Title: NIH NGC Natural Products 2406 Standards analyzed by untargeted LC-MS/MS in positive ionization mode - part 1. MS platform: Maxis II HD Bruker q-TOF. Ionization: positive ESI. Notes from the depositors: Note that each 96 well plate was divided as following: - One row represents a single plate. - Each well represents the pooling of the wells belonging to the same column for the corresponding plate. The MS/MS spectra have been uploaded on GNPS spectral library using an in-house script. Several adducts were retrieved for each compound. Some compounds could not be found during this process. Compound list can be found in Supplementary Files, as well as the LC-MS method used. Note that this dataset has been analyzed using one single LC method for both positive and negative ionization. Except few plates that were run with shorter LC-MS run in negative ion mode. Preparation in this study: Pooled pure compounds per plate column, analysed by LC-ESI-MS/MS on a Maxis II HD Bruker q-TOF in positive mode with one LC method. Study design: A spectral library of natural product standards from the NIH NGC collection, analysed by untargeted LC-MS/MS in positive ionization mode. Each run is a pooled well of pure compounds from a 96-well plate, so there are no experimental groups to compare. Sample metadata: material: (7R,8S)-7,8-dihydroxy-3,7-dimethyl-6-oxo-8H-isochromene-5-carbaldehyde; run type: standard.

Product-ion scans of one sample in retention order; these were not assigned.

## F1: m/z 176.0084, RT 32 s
mz  height
146.005  1232
138.971  625
138.029  623
127.004  484
125.009  1155
118.979  468
116.004  2451
115.976  471
107.003  486
104.014  9999
96.057  494
96.000  1224
95.072  763
95.008  9716
94.946  442
86.003  3149
78.994  403
76.998  1043

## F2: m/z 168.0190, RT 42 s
mz  height
155.022  2167
139.992  2082
138.990  7065
138.018  2037
114.010  1224
111.002  4521
110.013  4458
109.006  7050
108.016  9901
103.102  1146
102.995  1411
102.966  2358
101.999  9999
101.002  8534
100.001  6835
90.006  2353
87.017  1315
85.965  1833

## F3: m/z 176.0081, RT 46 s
mz  height
146.006  550
125.012  1155
116.991  297
116.003  2851
108.993  329
107.001  1250
104.013  6796
97.005  329
96.003  1372
95.008  9999
86.993  919
86.898  296
86.119  335
86.100  395
86.002  2048
81.019  341
79.019  418
77.990  590

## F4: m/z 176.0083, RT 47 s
mz  height
146.006  502
136.991  330
125.008  1167
118.946  321
117.996  287
116.007  2973
104.013  6489
95.999  618
95.059  370
95.045  370
95.008  9999
94.973  485
87.047  303
87.003  296
86.982  382
86.003  3740
79.019  276
76.995  1102

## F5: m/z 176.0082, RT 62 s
mz  height
146.004  223
136.962  226
125.009  1671
116.004  1633
113.019  267
109.032  351
107.009  523
104.014  5634
97.996  873
97.000  355
96.005  1128
95.120  484
95.008  9999
92.103  203
86.992  630
86.003  2939
78.991  312
76.997  431

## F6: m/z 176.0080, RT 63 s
mz  height
146.008  561
142.963  299
125.010  252
118.989  245
117.001  522
116.008  1352
107.988  277
105.013  677
104.014  3313
97.997  310
95.998  872
95.009  9999
93.864  244
86.992  1584
86.003  2893
79.021  355
77.988  226
76.995  817

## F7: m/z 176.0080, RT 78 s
mz  height
155.011  384
146.004  798
129.005  378
125.012  3689
118.950  452
116.005  6474
109.970  428
104.014  9999
103.102  416
96.077  478
95.998  1367
95.054  400
95.009  9003
86.993  503
86.005  767
76.998  1692
76.979  649
69.969  396

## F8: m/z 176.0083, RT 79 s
mz  height
146.007  437
125.010  610
119.986  336
116.004  3078
108.995  339
107.011  344
104.123  376
104.014  4768
97.997  370
97.000  406
96.000  1363
95.009  9999
94.969  451
86.065  382
86.046  483
86.002  2284
81.016  374
76.998  348

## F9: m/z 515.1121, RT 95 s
mz  height
397.080  7904
396.118  1278
388.116  1712
335.009  1322
316.053  9999
311.042  3603
311.001  1404
286.048  1456
267.014  1582
266.982  1230
265.058  1451
251.039  1186
237.041  2234
233.013  1562
219.059  1428
191.072  1549
177.054  4365
109.029  1297

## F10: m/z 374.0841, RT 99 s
mz  height
312.046  1196
311.043  3877
275.025  1155
267.020  2062
266.057  937
265.055  9999
256.047  4157
247.047  3886
238.039  854
221.012  851
219.064  1855
191.061  1595
178.057  1016
177.053  5502
173.060  1138
149.058  1339
148.051  981
121.065  1782

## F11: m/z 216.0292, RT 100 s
mz  height
147.005  769
146.008  1506
126.007  341
125.009  662
118.998  790
117.003  1672
116.005  1742
108.986  331
105.013  2438
104.012  2978
97.008  735
96.004  1936
95.008  9999
87.100  467
86.990  330
86.002  2617
76.999  633
74.976  798

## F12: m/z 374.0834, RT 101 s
mz  height
311.040  4343
293.029  4848
283.050  2851
267.010  2688
265.055  9901
257.012  2954
256.050  5917
247.051  1759
247.024  2021
239.025  2080
221.009  2571
191.069  1843
177.053  9999
164.078  1501
163.073  1577
149.058  6220
148.054  2619
121.062  1981

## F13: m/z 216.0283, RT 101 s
mz  height
156.010  485
147.004  799
139.001  648
137.003  569
126.006  849
125.010  1217
117.002  2766
116.005  1278
108.996  1400
105.011  2097
104.985  583
104.013  5571
97.004  1546
96.007  2048
95.007  9999
86.991  1124
86.003  2744
79.020  510

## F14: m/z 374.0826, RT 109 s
mz  height
311.045  4619
293.033  2881
283.051  1620
275.020  2678
267.013  3174
265.056  9765
257.027  1428
256.049  5634
251.020  1416
249.003  2790
247.043  3506
219.063  2406
201.054  2320
191.070  1631
178.054  1692
177.055  9999
149.059  3427
121.065  2156

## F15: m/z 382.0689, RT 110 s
mz  height
309.003  7118
267.986  935
265.035  2512
264.035  7934
264.007  1714
263.000  2323
262.972  846
219.063  2444
208.993  1198
178.062  1077
177.054  9999
175.037  3327
163.077  1474
149.058  6337
148.052  2179
135.078  895
121.063  5146
91.053  816

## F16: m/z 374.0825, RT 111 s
mz  height
312.047  764
311.043  3742
293.032  3715
275.019  1723
267.015  2358
265.055  7406
256.049  2944
251.026  770
249.006  1175
247.040  2073
237.007  1005
219.064  1698
191.067  1316
177.053  9999
162.068  760
149.059  3496
148.049  1373
121.063  1570

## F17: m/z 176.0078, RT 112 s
mz  height
165.842  210
125.011  849
117.998  231
116.999  280
116.004  822
115.953  226
107.002  235
105.012  909
104.014  2759
103.979  240
96.004  440
95.008  9999
86.991  463
86.004  1235
76.997  458

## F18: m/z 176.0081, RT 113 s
mz  height
146.004  1324
137.927  323
136.966  349
125.010  1097
118.951  280
116.005  2035
109.988  298
108.015  332
105.015  584
104.014  5966
96.011  1069
95.999  947
95.009  9999
87.931  296
86.992  838
86.003  3879
77.988  576
76.997  797

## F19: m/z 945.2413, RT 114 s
mz  height
705.182  457
611.143  420
544.135  385
543.128  1677
450.089  213
449.088  861
393.118  336
356.047  240
355.044  2025
323.053  330
295.063  236
232.067  1278
231.064  9999
200.076  273
199.074  1614
191.034  205
153.017  877

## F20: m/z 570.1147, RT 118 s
mz  height
513.069  1454
487.265  765
453.096  3340
381.077  876
369.027  1152
359.046  1803
358.072  1977
351.023  768
334.018  752
305.032  3393
296.070  692
255.042  781
243.015  1136
237.024  2007
231.064  9999
201.006  835
195.023  857
128.046  705

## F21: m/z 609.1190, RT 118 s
mz  height
531.080  402
513.070  816
492.602  1282
492.102  2228
454.094  376
453.094  3054
387.037  971
377.048  394
372.067  679
369.027  524
359.046  372
305.032  792
237.028  1214
232.066  823
231.063  9999
219.014  380
213.053  396
191.030  386

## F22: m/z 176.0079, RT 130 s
mz  height
147.000  292
125.011  2095
120.965  279
120.001  313
118.000  653
116.992  278
116.006  2344
106.999  708
104.012  3674
95.999  1492
95.009  9999
93.020  448
90.912  332
86.992  1423
86.004  2195
77.988  293
75.884  333
74.007  306

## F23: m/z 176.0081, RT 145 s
mz  height
146.006  1340
125.010  725
118.990  216
117.001  364
116.034  235
116.006  2199
109.987  233
109.023  221
106.995  326
105.014  216
104.014  5317
100.012  253
96.002  1349
95.009  9999
86.993  1280
86.004  4587
77.987  541
76.996  493

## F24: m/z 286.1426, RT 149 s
mz  height
286.143  597
268.204  251
267.124  327
254.188  2661
227.097  288
189.072  637
188.070  9999
173.045  394
159.070  507
158.060  3049
145.052  1009
141.128  240
130.062  864
125.110  342
117.059  375
108.080  289
100.113  456
87.044  465

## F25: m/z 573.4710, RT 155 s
mz  height
484.431  3596
483.424  9999
465.413  2973
203.178  1636
189.164  2690
175.148  1455
161.134  1575
153.128  2483
149.132  2646
147.118  2761
135.117  4931
123.117  2385
121.102  3181
119.085  2522
109.101  3369
95.086  1965
93.068  1788
81.071  1704

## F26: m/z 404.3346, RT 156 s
mz  height
387.338  1939
386.331  9999
373.213  1607
368.324  8379
350.307  2357
332.297  3076
324.327  2110
322.307  1616
306.319  6728
304.298  2286
252.231  5632
234.220  1749
137.131  1503
109.104  1897
107.087  2486
95.083  1493
83.088  2029
81.072  3327

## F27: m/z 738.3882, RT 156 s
mz  height
738.394  9999
720.380  1254
702.364  235
562.358  370
522.195  237
387.292  204
386.327  992
368.308  785
350.303  352
332.300  275
332.237  213
184.135  206
159.020  222
135.119  293
107.085  321
97.099  312
85.105  247
81.068  288

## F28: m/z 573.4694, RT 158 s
mz  height
484.409  2187
483.426  9999
465.416  2226
373.236  2015
276.240  2329
217.197  1986
177.165  3076
173.130  2020
163.149  3733
161.130  4692
153.131  1932
149.132  5595
133.101  4821
123.116  6601
121.104  2590
119.085  3034
109.104  4748
95.083  6552

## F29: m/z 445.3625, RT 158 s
mz  height
428.364  1485
427.353  9999
410.327  724
409.345  765
393.317  696
392.316  1970
391.332  574
374.307  639
350.308  720
332.294  630
331.315  510
294.198  481
252.194  620
189.164  595
175.146  495
147.114  437
107.085  805
81.069  439

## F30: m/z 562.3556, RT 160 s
mz  height
562.360  9999
545.346  975
544.355  3232
526.338  2622
508.321  912
352.320  695
351.306  726
350.307  1518
334.312  1119
333.288  693
332.296  979
168.135  1042
159.118  511
119.087  505
107.084  830
95.085  1119
81.068  482
70.066  795

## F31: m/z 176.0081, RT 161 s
mz  height
155.011  392
146.005  461
125.013  1188
120.963  202
116.007  1745
106.997  236
105.015  493
104.014  5131
95.999  842
95.009  9999
86.993  436
86.003  2024
76.999  458

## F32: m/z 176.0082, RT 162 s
mz  height
146.004  831
137.001  222
134.978  303
125.009  883
120.899  220
116.006  1584
110.112  231
108.993  320
104.014  4143
102.952  314
96.002  586
95.009  9999
86.993  594
86.003  2134

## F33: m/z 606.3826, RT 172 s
mz  height
606.384  6323
588.360  7514
571.376  2192
570.376  1875
412.339  4624
395.332  2524
394.331  6108
376.314  4228
352.344  2091
334.306  9999
315.078  5161
269.080  2049
236.202  2104
189.163  4172
175.146  2270
135.113  1769
119.090  2759
109.101  1966

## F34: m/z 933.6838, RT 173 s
mz  height
663.578  2401
646.567  3774
645.563  9999
629.563  2717
628.554  3615
627.549  8495
177.164  2507
161.133  3269
159.117  2822
149.132  3217
147.115  2705
135.117  4077
133.100  3257
121.102  3750
119.086  3964
109.101  3984
107.084  3921
95.084  3195

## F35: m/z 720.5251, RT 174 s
mz  height
404.295  846
391.284  2854
390.283  9975
373.283  1528
372.273  9999
356.271  849
355.264  881
354.261  8105
336.255  1317
322.229  820
292.261  1410
263.234  1832
249.215  899
151.035  1378
133.064  1034
104.036  1870
95.077  1063
74.025  4394

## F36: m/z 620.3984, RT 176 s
mz  height
620.402  9999
560.380  4914
559.364  1167
542.372  3186
525.355  1265
394.329  1217
370.326  2149
352.322  3469
351.308  1341
334.311  3420
314.234  1111
193.174  1041
173.042  1301
159.026  1376
151.147  1088
135.117  1514
107.088  1598
99.043  1122

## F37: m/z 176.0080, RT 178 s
mz  height
146.005  492
125.009  1604
118.991  267
118.945  726
116.005  3364
107.989  313
105.012  291
104.012  3457
102.951  267
99.006  340
97.992  296
95.998  1709
95.008  9999
87.996  792
86.992  918
86.050  413
86.003  2624
76.997  295

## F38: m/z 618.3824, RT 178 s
mz  height
618.378  9999
559.356  1726
558.365  4055
541.344  1195
540.355  3025
522.333  1307
368.312  2563
352.314  2007
350.298  1399
334.307  3808
332.296  2303
325.097  1064
254.208  1405
220.211  1037
159.025  1728
113.021  1459
81.069  1482
74.059  1153

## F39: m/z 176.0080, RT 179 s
mz  height
146.007  838
137.155  287
125.010  746
120.000  219
116.003  2272
109.988  280
107.988  259
106.999  223
105.012  646
104.015  5995
97.004  271
96.001  666
95.008  9999
94.981  307
88.000  374
86.991  975
86.004  1791
77.985  399

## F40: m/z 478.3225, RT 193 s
mz  height
478.318  9999
437.291  3244
388.792  5278
388.290  6708
387.245  4057
379.790  4565
370.280  4736
361.776  4621
319.189  4860
311.223  5278
302.218  3833
293.206  6904
269.136  3325
255.127  3474
147.113  4377
135.119  3938
107.086  5053
95.086  3484

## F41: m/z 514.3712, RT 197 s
mz  height
497.365  2654
496.358  9999
479.334  232
478.352  470
237.150  369
236.145  5449
95.085  327

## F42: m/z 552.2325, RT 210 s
mz  height
440.179  1492
410.129  5981
332.099  2038
331.125  2118
285.122  1327
267.121  1272
255.074  3513
252.084  1732
240.098  2529
228.083  2250
227.079  9999
214.071  2539
213.063  1981
210.088  1791
209.069  2285
200.068  2052
199.085  5829
184.068  2842

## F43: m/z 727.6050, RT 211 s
mz  height
619.539  9999
337.082  1322
273.219  1529
203.183  1509
164.131  1330
163.148  1343
161.132  2602
153.126  2284
149.127  3608
147.114  3293
137.133  1260
135.115  4628
131.083  1301
123.116  2209
121.100  3493
109.101  2732
95.086  1898
71.048  1429

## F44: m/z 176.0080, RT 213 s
mz  height
173.946  285
156.982  654
146.008  704
137.000  381
125.012  818
117.995  305
116.005  2223
113.019  402
108.999  382
107.004  412
106.014  463
104.012  6293
95.999  1114
95.008  9999
86.992  1084
86.001  3174
77.988  407
74.978  344

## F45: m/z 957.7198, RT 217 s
mz  height
647.579  1521
630.567  5165
629.564  9999
217.194  2132
203.177  1672
189.162  1937
187.146  1615
163.146  1920
161.132  3032
159.116  1642
149.130  4521
147.115  1720
135.117  4023
123.115  2441
121.099  2374
109.099  2276
95.085  3728
81.069  2263

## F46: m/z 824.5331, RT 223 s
mz  height
591.426  6923
439.264  6244
383.276  3471
257.186  6025
239.234  3986
239.178  3261
233.224  5214
187.145  2385
177.126  2372
161.132  4499
160.120  3244
159.116  2434
148.120  3921
147.116  9999
121.100  6782
109.101  4165
107.085  2802
83.086  2519

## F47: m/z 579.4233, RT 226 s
mz  height
561.416  1667
233.224  2619
193.119  3618
177.127  3403
175.111  2253
165.127  4201
159.115  2688
149.095  5180
147.115  6718
137.133  1999
135.079  3842
133.099  1676
123.082  2077
121.100  9999
119.084  3239
113.059  2920
107.085  3081
105.068  2756

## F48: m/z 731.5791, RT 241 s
mz  height
731.581  9999
728.677  214
713.559  142
711.200  177
608.316  133
564.417  152
478.207  158
429.313  138
419.265  145
376.138  135
341.141  130
321.052  143
288.137  217
248.126  148
201.168  177
170.951  173
146.977  153
95.086  138

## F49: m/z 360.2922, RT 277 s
mz  height
283.276  606
282.279  4936
272.150  659
265.254  1697
247.242  1697
198.223  639
195.176  972
149.132  790
128.106  596
112.084  731
111.117  764
111.079  728
109.102  639
100.076  583
92.965  978
86.060  718
83.082  1160
79.020  9999

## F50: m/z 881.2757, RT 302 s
mz  height
475.094  724
474.104  1688
473.101  9999
472.108  3676
471.104  5117
288.030  609
286.029  424
174.110  241
173.117  754
172.115  5815
128.143  738
118.048  247
116.052  4616

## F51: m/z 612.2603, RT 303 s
mz  height
376.331  733
334.266  1171
309.961  860
297.205  884
292.877  872
269.875  729
236.056  1824
204.086  5888
173.123  1561
172.113  9999
166.044  892
148.023  1039
130.066  876
128.140  1808
116.052  3982
116.027  876
95.086  1127
73.044  872

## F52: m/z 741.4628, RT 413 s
mz  height
664.456  3601
663.461  9999
608.401  1439
608.320  633
607.395  6860
552.344  1468
551.336  4487
497.279  647
496.272  2350
495.274  7763
495.203  536
440.217  1284
439.207  7240
384.147  517
383.146  3991
327.084  1659
307.108  835
147.119  649

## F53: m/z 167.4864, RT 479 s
mz  height
158.944  1733
155.954  3623
138.992  2278
137.917  2012
136.920  2053
124.992  1733
120.980  8007
118.013  2529
111.002  5429
110.011  1693
109.006  5151
108.015  8456
101.998  8202
100.995  2026
100.001  9999
92.984  1474
91.995  1489
83.989  2427

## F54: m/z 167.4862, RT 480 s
mz  height
165.944  1775
154.955  1706
152.004  1692
148.931  1669
138.014  1935
118.995  2345
117.982  2140
109.995  1427
109.005  4499
108.019  1791
104.908  1404
101.998  9999
100.990  3178
100.002  5039
96.024  1821
92.999  1760
88.915  1722
80.004  2920

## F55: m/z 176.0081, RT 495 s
mz  height
151.982  315
147.009  633
125.011  2573
117.121  324
117.000  719
116.139  388
116.005  2098
104.013  3747
103.993  834
100.940  462
97.991  453
95.999  1944
95.009  9999
94.916  494
86.994  871
86.003  2433
77.994  537
76.998  464

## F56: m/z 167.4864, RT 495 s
mz  height
138.991  1686
137.005  538
120.999  1413
120.024  574
113.005  1250
109.006  2500
101.997  9999
100.991  1034
99.999  3781
97.022  1665
90.996  1665
87.023  922
78.015  1495
74.070  1383
